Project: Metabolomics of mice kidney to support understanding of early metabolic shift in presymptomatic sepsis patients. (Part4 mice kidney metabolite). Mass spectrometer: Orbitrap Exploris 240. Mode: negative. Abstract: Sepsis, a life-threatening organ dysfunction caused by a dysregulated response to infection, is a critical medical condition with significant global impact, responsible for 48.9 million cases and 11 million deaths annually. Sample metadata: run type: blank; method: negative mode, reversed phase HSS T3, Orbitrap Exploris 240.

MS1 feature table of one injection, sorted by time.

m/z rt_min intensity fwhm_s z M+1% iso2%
292.844 6.68 2.5e4 31 - - -
312.852 6.68 2.3e4 3 - - -
223.901 6.69 9.5e4 11 - - -
220.814 6.69 6.4e4 53 - - -
200.859 6.69 6.4e4 3 - - -
218.817 6.69 6.4e4 80 - - -
271.874 6.69 4.7e4 68 - - -
155.866 6.69 3.2e4 17 - - -
212.921 6.69 2.7e4 13 - - -
114.949 6.69 2.7e4 34 - - -
222.902 6.69 2.5e4 35 - - -
135.895 6.69 2.5e4 15 - - -
673.704 6.69 2.3e4 30 - - -
192.900 6.69 2.3e4 10 - - -
654.720 6.70 3.3e4 51 - - -
148.910 6.70 2.5e4 18 - - -
262.858 6.70 2.5e4 31 - - -
147.942 6.70 2.4e4 12 - - -
308.864 6.71 4.7e4 55 - - -
346.864 6.71 2.4e4 29 - - -
102.934 6.73 5.9e4 10 - - -
289.895 6.73 3.5e4 74 - - -
331.906 6.73 2.7e4 6 - - -
341.935 6.73 2.2e4 5 - - -
294.841 6.75 2.8e4 69 - - -
121.029 6.76 6.1e4 5 - - -
270.971 6.76 3.6e4 72 - - -
134.875 6.76 2.9e4 84 - - -
191.843 6.77 5.9e4 53 - - -
206.855 6.77 5.5e4 32 - - -
210.867 6.77 4.6e4 50 - - -
151.884 6.77 4.4e4 12 - - -
136.872 6.77 3.4e4 23 - - -
266.896 6.77 2.4e4 12 - - -
193.839 6.78 6.1e4 49 - - -
176.979 6.80 3.0e4 67 - - -
525.772 6.80 2.5e4 22 - - -
175.961 6.80 2.4e4 40 - - -
223.901 6.82 7.9e4 10 - - -
271.065 6.82 5.2e4 3 - - -
